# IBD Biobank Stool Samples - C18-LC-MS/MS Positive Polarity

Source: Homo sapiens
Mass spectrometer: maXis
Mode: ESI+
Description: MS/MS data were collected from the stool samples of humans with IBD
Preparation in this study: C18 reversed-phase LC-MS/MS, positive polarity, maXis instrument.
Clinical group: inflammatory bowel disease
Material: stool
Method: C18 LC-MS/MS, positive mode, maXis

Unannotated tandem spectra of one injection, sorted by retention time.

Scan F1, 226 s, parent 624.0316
# Peak m/z	Abundance
393.970	0.03
415.972	0.02
455.987	0.02
475.992	0.03
477.989	0.05
540.005	0.11
558.016	0.04
622.029	1.00
624.029	0.02

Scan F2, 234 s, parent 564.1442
# Peak m/z	Abundance
124.089	0.20
141.103	0.19
180.103	0.28
257.167	0.31
258.166	0.23
285.157	0.26
379.281	0.20
505.134	1.00
561.334	0.22
564.145	0.88

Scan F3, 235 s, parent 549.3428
# Peak m/z	Abundance
126.094	0.17
257.164	0.20
285.159	0.17
300.182	0.36
301.187	0.16
422.244	0.19
424.256	0.57
425.262	0.39
547.340	0.17
549.343	1.00

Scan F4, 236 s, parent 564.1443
# Peak m/z	Abundance
162.099	0.18
166.089	0.18
180.100	0.36
257.160	0.20
300.224	0.16
317.179	0.20
486.205	0.16
505.129	0.60
506.140	0.39
564.145	1.00

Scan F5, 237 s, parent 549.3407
# Peak m/z	Abundance
255.148	0.41
256.151	0.10
271.144	0.07
300.179	0.08
363.222	0.05
422.243	1.00
423.246	0.45
424.251	0.12
547.327	0.20
549.340	0.05

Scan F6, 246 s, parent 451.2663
# Peak m/z	Abundance
133.100	0.12
147.115	0.11
227.047	0.12
337.022	1.00
338.026	0.23
339.035	0.15
355.032	0.14
393.085	0.61
394.087	0.11
451.264	0.29

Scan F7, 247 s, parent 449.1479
# Peak m/z	Abundance
147.118	0.14
151.015	0.23
162.087	0.14
163.012	0.14
175.015	0.14
181.030	0.12
337.024	1.00
338.023	0.22
393.088	0.48
394.091	0.19

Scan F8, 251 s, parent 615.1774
# Peak m/z	Abundance
102.067	0.29
133.085	0.17
137.059	0.30
144.077	0.17
148.076	0.27
273.106	0.16
299.139	0.16
301.160	0.20
329.138	0.21
615.177	1.00

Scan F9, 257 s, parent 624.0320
# Peak m/z	Abundance
393.970	0.03
413.975	0.02
415.973	0.02
455.987	0.03
475.994	0.03
477.988	0.05
540.005	0.13
558.015	0.05
622.029	1.00
624.033	0.02

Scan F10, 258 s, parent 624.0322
# Peak m/z	Abundance
393.970	0.03
413.976	0.02
415.970	0.03
455.986	0.03
475.993	0.03
477.988	0.05
540.005	0.12
558.016	0.04
622.029	1.00
624.031	0.02

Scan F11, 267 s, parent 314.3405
# Peak m/z	Abundance
121.103	0.14
131.087	0.10
134.097	0.09
149.057	0.12
156.169	0.11
174.181	0.13
180.103	0.14
186.219	0.20
282.164	0.09
314.341	1.00

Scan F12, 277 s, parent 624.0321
# Peak m/z	Abundance
393.971	0.03
413.976	0.02
455.986	0.03
475.993	0.03
477.989	0.06
540.005	0.13
558.015	0.04
622.029	1.00
624.031	0.03

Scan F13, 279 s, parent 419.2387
# Peak m/z	Abundance
105.071	0.13
123.117	0.20
183.117	0.13
185.094	0.15
207.026	0.13
289.155	0.16
357.202	0.22
372.027	0.13
417.290	0.18
419.241	1.00

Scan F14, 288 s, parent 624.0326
# Peak m/z	Abundance
393.969	0.04
413.975	0.02
415.971	0.02
455.987	0.03
475.993	0.04
477.988	0.05
540.004	0.14
558.016	0.04
622.029	1.00
624.033	0.02

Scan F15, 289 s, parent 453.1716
# Peak m/z	Abundance
101.057	0.14
105.069	0.14
166.038	0.12
217.131	0.12
373.227	0.15
413.266	1.00
413.336	0.18
414.272	0.12
415.276	0.24
451.270	0.12

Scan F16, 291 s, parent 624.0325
# Peak m/z	Abundance
393.970	0.02
415.972	0.02
455.987	0.03
475.991	0.03
477.987	0.05
540.004	0.13
558.016	0.04
622.030	1.00

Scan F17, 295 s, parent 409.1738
# Peak m/z	Abundance
129.105	0.06
153.092	0.06
157.097	0.06
187.144	0.07
199.152	0.06
309.257	0.08
324.205	0.06
355.263	0.16
359.246	0.07
409.174	1.00

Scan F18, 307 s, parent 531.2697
# Peak m/z	Abundance
95.046	0.05
118.085	0.10
119.085	1.00
120.088	0.14
133.064	0.21
135.078	0.19
157.104	0.08
225.087	0.07
263.126	0.11
279.095	0.07

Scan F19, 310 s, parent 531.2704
# Peak m/z	Abundance
115.052	0.09
117.069	0.07
118.083	0.09
119.085	1.00
120.088	0.14
133.065	0.27
134.067	0.05
135.079	0.19
145.099	0.08
263.125	0.16

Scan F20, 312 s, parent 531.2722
# Peak m/z	Abundance
118.088	0.06
119.085	1.00
120.089	0.12
129.053	0.10
133.066	0.22
135.081	0.16
143.948	0.06
171.114	0.06
263.128	0.21
264.129	0.09

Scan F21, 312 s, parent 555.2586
# Peak m/z	Abundance
140.073	0.06
194.974	0.07
437.189	0.14
438.198	0.06
511.237	0.09
512.233	0.05
512.263	0.06
537.251	0.06
538.875	0.06
555.257	1.00

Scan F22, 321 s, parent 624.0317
# Peak m/z	Abundance
331.954	0.02
393.969	0.04
413.976	0.02
455.986	0.03
475.993	0.03
477.988	0.05
540.005	0.13
558.015	0.04
622.029	1.00
624.033	0.02

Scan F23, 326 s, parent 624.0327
# Peak m/z	Abundance
393.970	0.03
455.985	0.02
475.992	0.03
477.988	0.04
540.005	0.12
558.014	0.05
622.029	1.00
624.033	0.03

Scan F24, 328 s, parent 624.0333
# Peak m/z	Abundance
393.970	0.03
415.971	0.02
455.987	0.03
475.992	0.03
477.987	0.05
540.005	0.12
558.015	0.04
622.029	1.00
624.033	0.02

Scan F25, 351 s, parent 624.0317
# Peak m/z	Abundance
393.969	0.04
413.974	0.03
415.972	0.02
455.987	0.03
475.993	0.03
477.988	0.06
540.004	0.15
558.016	0.04
622.029	1.00
624.033	0.03

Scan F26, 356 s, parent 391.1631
# Peak m/z	Abundance
128.005	0.09
154.047	0.11
166.010	0.09
245.029	0.12
245.935	0.12
256.142	0.10
276.983	0.10
309.029	0.10
335.153	0.11
391.163	1.00

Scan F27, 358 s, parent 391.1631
# Peak m/z	Abundance
133.100	0.12
140.007	0.12
149.030	0.21
225.099	0.11
243.073	0.12
273.103	0.11
303.211	0.12
331.975	0.13
389.267	0.16
391.164	1.00

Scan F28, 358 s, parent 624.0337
# Peak m/z	Abundance
393.969	0.04
413.977	0.02
415.970	0.03
455.987	0.03
475.992	0.02
477.989	0.05
540.005	0.12
558.014	0.04
622.029	1.00
624.032	0.02

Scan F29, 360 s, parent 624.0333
# Peak m/z	Abundance
393.969	0.03
413.976	0.02
455.987	0.03
475.993	0.03
477.989	0.05
540.005	0.12
558.014	0.04
622.029	1.00
624.032	0.02

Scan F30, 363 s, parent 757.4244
# Peak m/z	Abundance
302.059	0.05
343.222	1.00
344.226	0.27
352.349	0.05
396.173	0.05
417.214	0.05
436.488	0.05
437.193	0.27
438.199	0.05
488.175	0.06

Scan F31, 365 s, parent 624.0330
# Peak m/z	Abundance
331.952	0.02
393.971	0.03
413.974	0.03
455.987	0.03
475.992	0.04
477.988	0.06
540.005	0.13
558.016	0.04
622.029	1.00
624.034	0.02

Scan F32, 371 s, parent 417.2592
# Peak m/z	Abundance
105.074	0.21
107.086	0.20
119.086	1.00
129.052	0.17
133.066	0.43
134.070	0.13
135.081	0.17
177.028	0.14
309.251	0.15
417.255	0.44

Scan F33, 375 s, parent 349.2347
# Peak m/z	Abundance
98.973	0.13
174.094	0.10
175.144	0.11
197.128	0.10
253.192	0.10
293.171	0.20
311.188	0.11
325.149	0.10
329.200	0.19
349.235	1.00

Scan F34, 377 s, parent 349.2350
# Peak m/z	Abundance
129.004	0.12
136.989	0.11
143.086	0.12
161.134	0.11
191.919	0.11
293.176	0.12
311.210	0.10
329.201	0.10
331.224	0.13
349.234	1.00

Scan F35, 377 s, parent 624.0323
# Peak m/z	Abundance
393.969	0.02
413.975	0.02
415.970	0.02
455.986	0.03
475.992	0.04
477.988	0.05
540.005	0.13
558.014	0.05
622.029	1.00
624.032	0.02

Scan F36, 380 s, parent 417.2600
# Peak m/z	Abundance
107.086	0.15
119.088	0.13
133.067	0.09
135.079	0.11
231.076	0.09
309.106	0.09
315.227	0.11
316.231	0.09
357.241	0.09
417.260	1.00

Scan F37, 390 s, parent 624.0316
# Peak m/z	Abundance
393.971	0.03
413.975	0.03
455.986	0.03
475.992	0.04
477.988	0.05
540.005	0.11
558.014	0.05
622.029	1.00
624.033	0.02

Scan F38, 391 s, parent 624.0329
# Peak m/z	Abundance
393.970	0.04
415.971	0.02
455.986	0.03
475.992	0.03
477.987	0.06
540.005	0.13
558.016	0.04
622.029	1.00
624.033	0.03

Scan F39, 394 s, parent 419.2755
# Peak m/z	Abundance
317.176	0.14
317.257	0.17
332.220	0.14
335.187	0.13
339.196	0.11
353.202	0.18
359.257	0.23
361.274	0.17
417.257	0.18
419.277	1.00

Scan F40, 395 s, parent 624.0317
# Peak m/z	Abundance
393.970	0.03
413.978	0.02
415.971	0.02
455.986	0.02
475.992	0.04
477.988	0.05
540.005	0.13
558.015	0.05
622.029	1.00
624.031	0.02

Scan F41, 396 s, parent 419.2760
# Peak m/z	Abundance
296.203	0.10
331.212	0.11
335.192	0.11
339.206	0.10
342.105	0.10
342.943	0.09
359.257	0.22
416.250	0.10
417.265	0.23
419.275	1.00

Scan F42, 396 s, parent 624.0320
# Peak m/z	Abundance
393.971	0.02
455.986	0.02
475.992	0.03
477.990	0.05
540.005	0.12
558.014	0.05
622.029	1.00
624.032	0.03

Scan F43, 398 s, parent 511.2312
# Peak m/z	Abundance
99.002	0.02
153.125	0.02
161.816	0.03
189.124	0.02
393.207	0.03
438.206	0.03
451.213	0.03
452.219	0.13
453.220	0.03
511.232	1.00

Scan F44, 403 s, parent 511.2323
# Peak m/z	Abundance
172.057	0.10
177.165	0.07
180.934	0.07
232.978	0.07
267.297	0.08
275.166	0.07
424.213	0.08
438.206	0.11
452.215	0.19
511.234	1.00

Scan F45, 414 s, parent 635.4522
# Peak m/z	Abundance
319.189	0.13
321.240	0.55
322.241	0.16
335.129	0.13
335.255	0.46
336.259	0.18
337.204	0.78
339.193	0.18
355.215	1.00
356.216	0.25

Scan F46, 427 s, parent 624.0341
# Peak m/z	Abundance
393.970	0.03
413.976	0.03
455.987	0.03
475.991	0.03
477.988	0.07
540.004	0.15
541.008	0.02
558.016	0.05
622.028	1.00
624.032	0.03

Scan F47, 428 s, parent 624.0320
# Peak m/z	Abundance
393.970	0.04
415.970	0.02
455.987	0.03
475.993	0.04
477.988	0.06
540.005	0.14
541.008	0.02
558.015	0.05
622.029	1.00
624.032	0.03

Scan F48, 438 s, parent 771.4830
# Peak m/z	Abundance
242.125	0.11
301.140	0.11
314.205	0.10
335.160	0.11
391.207	0.15
399.287	0.24
417.258	0.17
623.428	0.14
755.461	0.13
771.480	1.00

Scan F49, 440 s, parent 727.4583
# Peak m/z	Abundance
158.966	0.06
309.270	0.06
319.222	0.06
351.161	0.17
351.261	0.07
353.151	0.07
369.197	0.06
452.280	0.06
502.802	0.05
727.459	1.00

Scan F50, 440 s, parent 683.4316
# Peak m/z	Abundance
165.102	0.07
217.172	0.07
319.226	0.08
335.279	0.09
337.195	0.08
405.261	0.10
406.175	0.09
417.261	0.10
649.271	0.07
683.432	1.00

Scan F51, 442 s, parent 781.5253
# Peak m/z	Abundance
102.065	0.09
115.074	0.09
307.227	0.10
327.229	0.10
357.871	0.09
415.247	0.09
421.281	0.09
453.308	0.09
526.306	0.09
781.526	1.00

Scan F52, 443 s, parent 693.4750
# Peak m/z	Abundance
177.107	0.02
206.086	0.02
251.080	0.02
319.202	0.02
351.171	0.02
375.262	0.02
394.181	0.02
419.185	0.02
648.370	0.02
693.475	1.00

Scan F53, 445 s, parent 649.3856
# Peak m/z	Abundance
130.990	0.01
303.978	0.02
312.162	0.01
319.194	0.07
335.166	0.01
351.122	0.07
355.125	0.02
375.256	0.01
547.253	0.01
649.387	1.00

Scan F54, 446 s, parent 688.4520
# Peak m/z	Abundance
133.073	0.53
177.096	0.37
221.120	0.23
319.192	1.00
341.173	0.21
373.153	0.19
391.210	0.91
392.208	0.29
503.249	0.39
685.364	0.24

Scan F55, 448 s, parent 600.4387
# Peak m/z	Abundance
133.080	1.00
177.104	0.51
283.159	0.16
301.127	0.67
302.130	0.18
307.210	0.13
319.209	0.71
320.212	0.32
415.234	0.72
416.251	0.15

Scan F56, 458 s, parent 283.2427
# Peak m/z	Abundance
95.078	0.43
97.057	0.30
107.077	1.00
109.093	0.33
111.072	0.32
121.092	0.67
135.106	0.88
139.101	0.32
149.121	0.74
163.135	0.36

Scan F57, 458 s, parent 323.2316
# Peak m/z	Abundance
95.079	0.47
107.077	0.88
111.109	0.52
121.092	0.57
135.105	1.00
149.121	0.60
167.131	0.73
177.149	0.65
247.223	0.72
323.228	0.92

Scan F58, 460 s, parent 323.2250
# Peak m/z	Abundance
95.077	0.39
107.075	0.43
121.088	0.79
135.103	0.56
149.117	1.00
153.110	0.54
163.131	0.54
247.216	0.48
265.226	0.50
323.221	0.41

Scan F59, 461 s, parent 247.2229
# Peak m/z	Abundance
93.063	0.40
95.078	0.30
107.078	0.61
121.092	1.00
135.107	0.56
149.121	0.48
163.135	0.34
177.151	0.25
191.162	0.21
247.223	0.34

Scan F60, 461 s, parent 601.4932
# Peak m/z	Abundance
135.107	0.21
139.101	0.21
149.121	0.24
153.116	0.23
163.136	0.22
247.224	0.87
265.234	1.00
266.236	0.27
283.243	0.84
284.245	0.31

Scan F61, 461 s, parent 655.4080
# Peak m/z	Abundance
335.146	0.09
337.156	0.72
338.159	0.16
351.223	0.06
352.225	0.06
353.167	0.07
355.165	1.00
356.168	0.22
373.172	0.06
655.407	0.06

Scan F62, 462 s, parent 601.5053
# Peak m/z	Abundance
135.109	0.16
149.124	0.19
153.119	0.17
163.139	0.17
167.134	0.16
247.229	0.73
265.239	1.00
266.241	0.21
283.249	0.87
284.251	0.23

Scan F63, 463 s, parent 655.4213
# Peak m/z	Abundance
335.155	0.07
337.163	0.90
338.166	0.20
351.229	0.09
352.233	0.07
353.175	0.07
355.173	1.00
356.175	0.23
357.176	0.06
373.181	0.06

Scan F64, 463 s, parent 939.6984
# Peak m/z	Abundance
339.201	0.19
340.204	0.04
357.211	0.29
358.213	0.06
375.220	0.12
376.224	0.03
639.451	1.00
640.453	0.37
641.455	0.08

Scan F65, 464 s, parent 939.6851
# Peak m/z	Abundance
339.196	0.20
340.199	0.05
357.206	0.40
358.208	0.08
375.215	0.11
376.219	0.02
639.441	1.00
640.444	0.37
641.446	0.07

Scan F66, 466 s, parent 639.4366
# Peak m/z	Abundance
321.184	0.20
322.188	0.08
323.229	0.30
337.244	0.49
339.194	1.00
340.197	0.21
357.203	0.96
358.206	0.22
375.211	0.36
639.434	0.25

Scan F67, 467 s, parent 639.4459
# Peak m/z	Abundance
321.190	0.27
323.235	0.11
337.250	0.39
338.250	0.09
339.199	0.95
340.205	0.25
357.208	1.00
358.212	0.25
375.217	0.35
639.447	0.19

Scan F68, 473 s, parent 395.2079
# Peak m/z	Abundance
237.029	0.17
333.110	0.26
335.125	0.66
336.127	0.19
337.144	0.64
338.149	0.20
353.136	0.29
355.149	1.00
356.153	0.40
395.207	0.39

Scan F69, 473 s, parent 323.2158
# Peak m/z	Abundance
95.072	0.37
107.073	0.28
121.086	0.58
135.100	1.00
139.094	0.33
149.113	0.32
163.126	0.54
247.210	0.31
321.198	0.49
323.215	0.48

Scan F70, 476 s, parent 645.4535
# Peak m/z	Abundance
109.092	0.11
123.105	0.10
161.120	0.09
321.220	0.09
323.269	0.11
324.270	0.17
343.195	1.00
344.199	0.20
345.211	0.81
346.213	0.30

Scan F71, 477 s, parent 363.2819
# Peak m/z	Abundance
145.105	0.13
147.983	0.13
161.091	0.12
164.108	0.12
187.136	0.13
192.121	0.13
303.193	0.18
321.202	0.30
339.211	0.22
363.281	1.00

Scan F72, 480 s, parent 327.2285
# Peak m/z	Abundance
65.956	0.12
123.084	0.10
136.121	0.10
137.973	0.11
188.990	0.10
193.069	0.11
219.036	0.11
269.133	0.10
271.096	0.11
327.227	1.00

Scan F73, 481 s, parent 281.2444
# Peak m/z	Abundance
105.067	0.19
107.082	0.33
121.036	0.14
121.099	0.19
135.115	0.28
149.022	1.00
149.129	0.64
150.022	0.18
181.157	0.18
233.218	0.14

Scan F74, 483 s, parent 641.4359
# Peak m/z	Abundance
141.118	0.18
245.211	0.08
253.238	0.14
263.221	0.11
281.232	0.30
299.241	0.53
300.244	0.15
323.276	0.16
343.203	1.00
344.205	0.20

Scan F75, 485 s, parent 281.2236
# Peak m/z	Abundance
95.077	0.76
105.061	0.77
107.076	0.62
109.091	1.00
119.075	0.35
121.092	0.45
133.089	0.81
141.115	0.52
147.103	0.49
149.009	0.40

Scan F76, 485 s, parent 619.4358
# Peak m/z	Abundance
321.216	1.00
321.800	0.05
322.216	0.74
323.217	0.07
539.958	0.02

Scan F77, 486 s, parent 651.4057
# Peak m/z	Abundance
351.152	0.04
353.165	0.33
354.168	0.09
355.166	0.03
369.176	0.06
370.179	0.03
371.176	1.00
372.178	0.20
373.177	0.07
651.404	0.13

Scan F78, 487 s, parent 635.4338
# Peak m/z	Abundance
281.239	0.18
299.248	0.28
321.229	0.30
337.198	1.00
338.199	0.30
355.203	0.93
356.206	0.19
373.213	0.47
374.213	0.20
635.431	0.28

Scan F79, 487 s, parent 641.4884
# Peak m/z	Abundance
141.131	0.08
245.231	0.06
253.259	0.05
263.242	0.04
281.253	0.16
299.265	0.28
300.268	0.05
323.304	0.07
343.230	1.00
344.234	0.22

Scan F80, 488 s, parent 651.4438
# Peak m/z	Abundance
351.174	0.04
353.186	0.38
354.188	0.07
355.188	0.04
369.200	0.07
371.198	1.00
372.200	0.23
373.199	0.09
389.207	0.03
651.445	0.12

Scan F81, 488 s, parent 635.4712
# Peak m/z	Abundance
281.254	0.08
299.264	0.33
321.247	0.46
337.216	0.80
338.225	0.18
355.223	1.00
356.226	0.17
373.236	0.45
374.236	0.15
635.468	0.36

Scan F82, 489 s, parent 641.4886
# Peak m/z	Abundance
133.089	0.06
141.131	0.07
245.231	0.08
253.258	0.08
281.254	0.14
299.265	0.24
300.266	0.07
323.304	0.07
343.230	1.00
344.234	0.22

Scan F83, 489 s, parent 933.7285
# Peak m/z	Abundance
337.214	0.10
355.224	0.19
356.227	0.04
373.234	0.10
374.238	0.02
635.472	1.00
636.474	0.40
637.476	0.09

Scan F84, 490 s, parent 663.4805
# Peak m/z	Abundance
133.089	0.02
321.248	0.34
322.249	0.08
363.294	0.08
364.302	0.02
365.147	0.05
365.274	0.02
367.292	0.02
382.204	0.02
663.481	1.00

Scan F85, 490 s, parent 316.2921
# Peak m/z	Abundance
95.087	0.29
123.119	0.35
133.104	0.33
137.135	0.30
141.131	1.00
169.164	0.45
175.153	0.31
245.233	0.40
253.258	0.68
299.263	0.32

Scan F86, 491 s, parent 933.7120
# Peak m/z	Abundance
337.207	0.12
338.210	0.02
355.218	0.22
356.220	0.05
373.228	0.11
635.460	1.00
636.463	0.41
637.465	0.08

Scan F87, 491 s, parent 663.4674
# Peak m/z	Abundance
321.241	0.42
322.245	0.11
343.221	0.03
363.286	0.05
364.180	0.03
365.138	0.05
366.139	0.04
367.281	0.05
382.195	0.04
663.469	1.00

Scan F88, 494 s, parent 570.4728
# Peak m/z	Abundance
133.090	0.69
177.117	0.57
178.121	0.13
221.143	0.15
283.183	0.11
299.268	0.19
321.246	0.23
327.206	0.24
371.236	1.00
372.239	0.14

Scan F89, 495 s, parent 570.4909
# Peak m/z	Abundance
133.094	1.00
134.101	0.14
162.953	0.10
177.122	0.43
221.148	0.13
239.164	0.18
253.271	0.10
321.263	0.12
371.246	0.49
372.256	0.13

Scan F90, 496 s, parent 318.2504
# Peak m/z	Abundance
95.093	0.40
105.075	0.45
109.108	0.46
123.125	0.78
133.108	0.50
141.136	1.00
147.126	0.40
161.139	0.37
163.157	0.47
253.268	0.38

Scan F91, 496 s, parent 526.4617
# Peak m/z	Abundance
133.093	1.00
149.138	0.17
175.113	0.15
177.122	0.76
208.107	0.11
218.224	0.11
239.159	0.15
283.190	0.35
327.221	0.84
328.219	0.21

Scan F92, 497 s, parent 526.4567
# Peak m/z	Abundance
131.076	0.20
133.094	1.00
134.096	0.27
177.122	0.85
221.149	0.28
239.161	0.31
283.188	0.17
327.218	0.69
328.220	0.36
358.277	0.29

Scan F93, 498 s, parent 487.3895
# Peak m/z	Abundance
141.138	0.01
299.214	0.01
305.171	0.01
337.221	0.08
353.193	0.01
355.231	0.12
356.239	0.02
373.244	0.05
374.243	0.02
487.385	1.00

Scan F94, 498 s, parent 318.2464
# Peak m/z	Abundance
95.090	1.00
105.074	0.56
107.090	0.73
109.106	0.72
113.065	0.61
119.090	0.59
133.110	0.66
135.124	0.64
141.135	0.64
147.125	0.52

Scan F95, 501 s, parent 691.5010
# Peak m/z	Abundance
321.259	0.23
353.201	0.29
354.197	0.22
369.193	0.16
371.210	1.00
372.214	0.39
374.213	0.17
377.286	0.21
391.263	0.20
393.225	0.33

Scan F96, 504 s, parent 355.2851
# Peak m/z	Abundance
98.977	0.07
105.072	0.09
109.103	0.12
133.103	0.09
135.116	0.10
147.117	0.08
161.135	0.08
193.122	0.09
243.213	0.09
355.287	1.00

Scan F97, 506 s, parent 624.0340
# Peak m/z	Abundance
393.969	0.03
455.988	0.02
475.991	0.03
477.989	0.05
540.004	0.13
558.015	0.04
622.029	1.00
624.033	0.02

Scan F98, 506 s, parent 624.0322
# Peak m/z	Abundance
331.953	0.03
393.970	0.03
415.971	0.02
455.987	0.03
475.993	0.03
477.988	0.06
540.006	0.14
558.014	0.05
622.029	1.00
624.033	0.03

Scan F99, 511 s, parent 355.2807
# Peak m/z	Abundance
93.070	0.16
95.085	0.19
109.101	0.21
115.057	0.14
121.100	0.17
133.102	0.18
177.126	0.15
331.204	0.13
353.261	0.15
355.281	1.00

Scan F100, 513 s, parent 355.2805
# Peak m/z	Abundance
99.063	0.08
120.856	0.08
121.099	0.13
135.118	0.20
149.133	0.09
168.924	0.09
186.115	0.09
263.236	0.10
290.079	0.08
355.280	1.00

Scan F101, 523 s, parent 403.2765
# Peak m/z	Abundance
115.960	0.15
117.957	0.20
151.074	1.00
267.161	0.20
283.133	0.16
285.173	0.29
299.125	0.19
303.179	0.40
331.947	0.15
403.282	0.17

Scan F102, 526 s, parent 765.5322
# Peak m/z	Abundance
133.083	0.09
267.167	0.12
285.177	0.09
303.185	0.08
304.188	0.06
375.247	0.09
495.375	0.06
511.293	0.06
700.435	0.07
765.534	1.00

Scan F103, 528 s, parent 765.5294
# Peak m/z	Abundance
201.055	0.06
233.221	0.06
267.164	0.08
285.170	0.10
303.186	0.06
367.147	0.06
413.275	0.09
484.414	0.08
707.365	0.06
765.532	1.00

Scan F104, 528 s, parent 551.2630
# Peak m/z	Abundance
131.073	0.16
283.139	0.12
301.144	0.12
319.154	0.13
409.235	0.14
451.254	0.13
464.212	0.10
509.253	0.12
523.265	0.10
551.261	1.00

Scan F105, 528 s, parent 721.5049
# Peak m/z	Abundance
117.092	0.03
156.945	0.03
285.171	0.04
343.220	0.10
366.233	0.03
390.245	0.03
395.240	0.03
403.278	0.03
590.301	0.03
721.506	1.00

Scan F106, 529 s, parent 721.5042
# Peak m/z	Abundance
179.017	0.03
214.055	0.03
244.149	0.03
284.185	0.03
356.267	0.03
375.249	0.04
479.270	0.03
517.212	0.03
672.166	0.03
721.506	1.00

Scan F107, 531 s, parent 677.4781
# Peak m/z	Abundance
133.087	0.03
184.073	0.03
185.127	0.05
279.167	0.03
309.837	0.03
327.233	0.04
393.260	0.05
485.326	0.03
513.850	0.03
677.480	1.00

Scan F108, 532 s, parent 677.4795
# Peak m/z	Abundance
129.051	0.02
131.071	0.02
327.225	0.02
375.257	0.02
389.213	0.02
403.327	0.02
404.177	0.02
485.321	0.02
640.957	0.02
677.480	1.00

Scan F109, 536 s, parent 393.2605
# Peak m/z	Abundance
209.030	0.13
257.190	0.23
267.165	0.13
285.171	0.20
286.178	0.14
333.302	0.14
347.194	0.24
351.157	0.14
356.994	0.16
393.261	1.00

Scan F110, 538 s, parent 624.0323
# Peak m/z	Abundance
393.969	0.03
455.985	0.03
475.993	0.03
477.988	0.05
540.005	0.11
558.015	0.04
622.029	1.00
624.031	0.02

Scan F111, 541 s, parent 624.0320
# Peak m/z	Abundance
393.970	0.03
415.972	0.02
455.986	0.03
475.994	0.02
477.988	0.05
540.005	0.12
558.017	0.04
622.029	1.00
624.034	0.03

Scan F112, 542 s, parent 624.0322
# Peak m/z	Abundance
393.970	0.03
415.970	0.02
455.987	0.02
475.992	0.03
477.989	0.05
540.005	0.13
558.016	0.04
622.029	1.00
624.034	0.03

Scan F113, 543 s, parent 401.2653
# Peak m/z	Abundance
100.043	0.10
113.964	0.15
115.959	0.23
117.957	0.16
143.994	0.10
233.971	0.16
243.937	0.13
343.229	0.14
399.209	0.11
401.265	1.00

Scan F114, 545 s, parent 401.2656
# Peak m/z	Abundance
115.961	0.20
118.961	0.09
141.030	0.09
217.026	0.07
227.988	0.10
243.941	0.07
333.948	0.09
341.239	0.20
397.957	0.08
401.266	1.00

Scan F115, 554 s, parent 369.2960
# Peak m/z	Abundance
111.048	0.06
123.084	0.06
123.998	0.06
227.051	0.08
231.279	0.06
249.765	0.06
303.128	0.06
317.228	0.06
327.229	0.08
369.297	1.00

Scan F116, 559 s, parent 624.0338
# Peak m/z	Abundance
393.971	0.03
413.976	0.03
415.970	0.03
455.987	0.03
475.992	0.03
477.989	0.06
540.005	0.14
558.016	0.04
622.029	1.00
624.031	0.03

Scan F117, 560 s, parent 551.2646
# Peak m/z	Abundance
153.138	0.10
168.080	0.10
239.036	0.09
277.221	0.10
436.226	0.13
523.273	0.17
524.271	0.14
549.248	0.22
549.378	0.12
551.264	1.00

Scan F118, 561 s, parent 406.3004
# Peak m/z	Abundance
151.082	0.37
163.146	0.32
167.095	0.33
195.130	0.37
209.151	0.33
221.023	0.36
327.225	0.48
338.968	0.34
341.232	0.65
406.301	1.00
